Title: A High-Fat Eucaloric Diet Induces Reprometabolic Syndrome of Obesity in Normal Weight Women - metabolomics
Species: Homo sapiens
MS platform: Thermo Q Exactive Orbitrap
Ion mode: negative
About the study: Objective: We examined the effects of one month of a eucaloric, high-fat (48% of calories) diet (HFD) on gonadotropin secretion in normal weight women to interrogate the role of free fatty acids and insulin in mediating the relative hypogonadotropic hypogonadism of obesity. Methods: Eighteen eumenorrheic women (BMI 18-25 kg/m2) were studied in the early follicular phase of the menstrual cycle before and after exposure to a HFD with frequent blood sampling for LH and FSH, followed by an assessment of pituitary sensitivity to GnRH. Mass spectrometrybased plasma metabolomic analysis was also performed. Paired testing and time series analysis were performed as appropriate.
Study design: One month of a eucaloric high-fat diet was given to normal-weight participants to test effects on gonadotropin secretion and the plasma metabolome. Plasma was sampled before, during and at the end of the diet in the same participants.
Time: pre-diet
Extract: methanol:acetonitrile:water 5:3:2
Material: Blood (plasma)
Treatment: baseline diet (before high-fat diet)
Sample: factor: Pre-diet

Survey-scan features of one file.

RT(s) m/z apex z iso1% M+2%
106 195.085 6.6e4 - - -
106 230.955 6.2e4 - - -
106 67.029 5.3e4 - - -
106 180.077 4.2e4 - - -
106 142.982 3.9e4 - - -
106 216.919 3.9e4 - - -
107 176.983 2.8e5 - - -
107 163.062 2.2e5 - - -
107 173.957 1.6e5 - - -
107 261.153 1.2e5 - - -
107 112.039 9.9e4 - - -
107 240.161 9.4e4 - - -
107 134.071 7.8e4 - - -
107 237.062 7.5e4 - - -
107 263.129 7.3e4 - - -
107 81.044 6.0e4 - - -
107 197.118 5.9e4 - - -
107 159.113 5.6e4 - - -
107 151.062 5.3e4 - - -
107 154.883 4.6e4 - - -
107 253.145 4.5e4 - - -
107 167.057 3.9e4 - - -
107 188.939 3.1e4 - - -
107 313.070 4.3e5 1 17 -
107 298.943 4.3e5 - - -
107 155.143 2.1e5 - - -
107 217.087 1.9e5 - - -
107 201.092 1.9e5 - - -
107 365.062 1.8e5 - - -
107 199.076 1.6e5 - - -
107 381.036 1.3e5 - - -
107 275.169 1.3e5 - - -
107 413.201 1.2e5 - - -
107 211.133 1.0e5 - - -
107 245.082 9.6e4 - - -
107 125.071 8.7e4 - - -
107 353.041 7.6e4 - - -
107 319.195 7.2e4 - - -
107 251.096 5.4e4 - - -
107 205.073 5.2e4 - - -
107 189.058 5.1e4 - - -
107 272.884 4.8e4 - - -
107 168.077 4.8e4 - - -
107 459.182 4.5e5 1 37 -
107 175.076 4.4e5 1 13 -
107 481.164 3.7e5 1 33 -
107 202.063 3.4e5 - - -
107 184.052 3.2e5 - - -
107 246.905 2.6e5 - - -
107 347.057 2.5e5 - - -
107 275.093 2.3e5 - - -
107 329.013 2.2e5 - - -
107 244.908 2.2e5 - - -
107 327.064 2.1e5 - - -
107 337.067 1.7e5 - - -
107 497.137 1.6e5 - - -
107 186.055 1.3e5 - - -
107 279.088 1.2e5 - - -
107 464.302 1.1e5 - - -
107 141.070 1.1e5 - - -
107 157.065 1.0e5 - - -
107 363.031 9.8e4 - - -
107 379.078 8.9e4 - - -
107 189.077 8.8e4 - - -
107 465.250 6.9e4 - - -
107 186.068 5.9e4 - - -
107 235.046 5.8e4 - - -
107 215.071 5.5e4 - - -
107 299.063 5.4e4 - - -
107 183.138 5.1e4 - - -
107 190.073 3.7e4 - - -
107 405.055 3.7e4 - - -
108 199.133 3.4e5 1 13 -
108 283.192 1.0e5 - - -
108 493.245 9.8e4 - - -
108 257.176 9.4e4 - - -
108 333.211 7.9e4 - - -
108 232.979 6.8e4 - - -
108 98.043 4.4e4 - - -
108 397.115 4.1e4 - - -
108 191.093 3.4e4 - - -
108 397.206 2.3e5 - - -
108 167.019 1.6e5 - - -
108 175.062 1.3e5 - - -
108 213.025 1.2e5 - - -
108 148.039 1.2e5 - - -
108 194.940 1.1e5 - - -
108 146.071 1.1e5 - - -
108 529.206 9.6e4 - - -
108 135.055 8.9e4 - - -
108 80.024 8.2e4 - - -
108 141.066 7.7e4 - - -
108 107.037 7.4e4 - - -
108 164.082 6.9e4 - - -
108 178.902 6.7e4 - - -
108 499.292 6.5e4 - - -
108 198.078 6.4e4 - - -
108 202.073 6.0e4 - - -
108 194.876 4.9e4 - - -
108 192.082 4.7e4 - - -
